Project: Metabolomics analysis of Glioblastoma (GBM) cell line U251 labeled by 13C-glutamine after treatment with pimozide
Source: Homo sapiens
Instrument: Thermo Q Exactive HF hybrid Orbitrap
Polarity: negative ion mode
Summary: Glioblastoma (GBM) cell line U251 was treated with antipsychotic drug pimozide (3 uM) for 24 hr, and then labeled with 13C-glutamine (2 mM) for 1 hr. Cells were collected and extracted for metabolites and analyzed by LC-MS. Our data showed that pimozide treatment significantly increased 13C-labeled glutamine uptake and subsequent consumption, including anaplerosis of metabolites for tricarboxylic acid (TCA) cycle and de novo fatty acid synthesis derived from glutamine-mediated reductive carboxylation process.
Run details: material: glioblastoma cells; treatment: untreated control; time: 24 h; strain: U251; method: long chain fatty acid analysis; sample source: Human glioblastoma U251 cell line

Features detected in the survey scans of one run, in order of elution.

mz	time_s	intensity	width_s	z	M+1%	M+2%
721.487	1000	1.1e5	4	-	-	-
734.498	1001	1.2e5	5	1	43	28
720.483	1001	2.5e5	5	-	-	-
722.490	1001	7.1e4	4	-	-	-
466.427	1002	1.5e5	3	1	30	-
749.552	1002	5.5e4	3	1	57	-
744.483	1002	1.1e5	4	-	-	-
758.500	1002	7.1e4	6	1	36	-
481.333	1003	2.2e5	4	-	-	-
327.291	1003	1.2e5	3	1	22	-
482.336	1004	8.4e4	4	-	-	-
722.555	1005	3.4e5	4	1	33	8
735.571	1005	3.3e5	3	1	43	13
783.588	1006	1.6e5	10	1	42	-
766.575	1006	7.1e4	8	1	44	-
341.270	1006	6.7e4	8	-	-	-
685.529	1006	6.6e4	3	1	46	-
742.553	1006	2.0e5	4	1	41	10
453.395	1008	1.1e5	3	1	35	-
381.302	1008	9.3e4	3	1	29	-
355.286	1008	6.4e4	3	1	26	-
680.490	1009	8.4e4	6	1	42	-
397.333	1009	6.2e4	3	1	31	-
720.484	1011	1.8e5	5	1	40	-
734.498	1012	7.8e4	6	1	51	27
381.302	1013	6.4e4	3	-	-	-
444.316	1013	6.0e4	7	-	-	-
794.559	1015	2.2e5	3	1	44	15
732.537	1015	5.7e4	3	-	-	-
311.296	1016	1.4e5	3	1	22	-
381.338	1018	8.0e4	3	1	29	-
369.302	1018	2.6e5	3	1	26	-
747.500	1018	8.7e4	3	1	69	-
724.517	1020	1.1e5	3	-	-	-
459.327	1022	1.7e5	3	1	36	-
720.484	1022	1.6e5	4	1	45	-
730.556	1022	7.7e4	3	-	-	-
323.296	1023	2.0e5	3	1	25	-
783.539	1024	7.8e4	3	-	-	-
732.523	1025	1.1e5	3	-	-	-
782.539	1025	1.6e5	3	-	-	-
423.385	1025	3.1e5	3	1	30	5
763.568	1025	5.9e4	3	1	44	-
706.506	1026	6.8e4	3	-	-	-
609.522	1028	1.4e5	3	1	39	-
623.538	1028	6.1e4	3	1	45	-
759.571	1028	2.6e5	3	1	34	14
397.333	1028	8.4e4	3	-	-	-
794.558	1030	2.5e5	3	1	43	-
758.551	1031	2.1e5	3	-	-	-
772.568	1031	1.4e5	3	1	50	-
712.541	1032	6.9e4	3	1	45	-
383.317	1032	1.1e5	3	1	26	-
459.327	1032	8.4e4	3	1	38	-
422.365	1033	2.7e5	3	1	20	-
770.500	1033	1.0e5	17	1	50	-
748.574	1033	6.3e4	2	-	-	-
355.322	1034	6.8e4	4	-	-	-
764.569	1035	2.0e5	3	-	-	-
777.580	1035	1.9e5	3	1	48	-
325.312	1035	1.8e5	8	1	26	-
780.540	1035	8.6e4	3	1	46	-
765.573	1035	5.7e4	3	-	-	-
766.526	1035	1.8e5	4	1	48	15
423.279	1035	1.8e5	6	1	24	-
395.244	1035	9.2e4	2	1	26	-
734.497	1036	6.2e4	14	1	42	-
706.505	1036	1.1e5	4	1	43	-
747.502	1039	1.6e5	4	-	-	-
759.574	1039	7.8e4	4	-	-	-
750.527	1039	5.9e4	5	1	46	-
716.535	1040	2.5e5	4	1	46	14
730.551	1040	1.7e5	4	1	45	13
694.505	1040	8.2e4	3	1	40	-
761.585	1041	1.9e5	3	1	46	19
349.312	1042	5.7e4	4	1	28	-
552.184	1042	8.6e4	3	1	23	-
756.522	1043	2.5e5	3	1	47	18
770.544	1043	9.3e4	2	1	43	-
794.558	1043	9.0e4	3	1	48	-
498.454	1044	7.1e4	3	1	35	-
357.301	1045	2.4e5	3	1	23	-
415.343	1045	6.5e4	3	1	22	-
379.283	1045	6.0e4	3	-	-	-
719.501	1046	1.4e5	4	1	44	12
790.482	1046	7.1e4	4	-	-	-
772.515	1048	2.0e5	6	-	-	-
459.327	1048	1.0e5	3	1	38	-
770.500	1048	2.0e5	3	1	50	-
786.531	1048	1.1e5	19	-	-	-
782.558	1048	8.7e4	3	1	48	-
773.519	1048	9.4e4	6	-	-	-
784.512	1048	9.1e4	3	-	-	-
398.336	1049	1.8e5	3	1	17	-
697.492	1050	9.2e4	2	1	45	-
750.524	1050	5.9e4	3	1	43	-
364.322	1051	9.7e4	3	1	30	-
437.400	1051	6.4e4	3	-	-	-
653.464	1052	6.5e4	6	1	41	-
411.349	1054	7.2e4	4	1	32	-
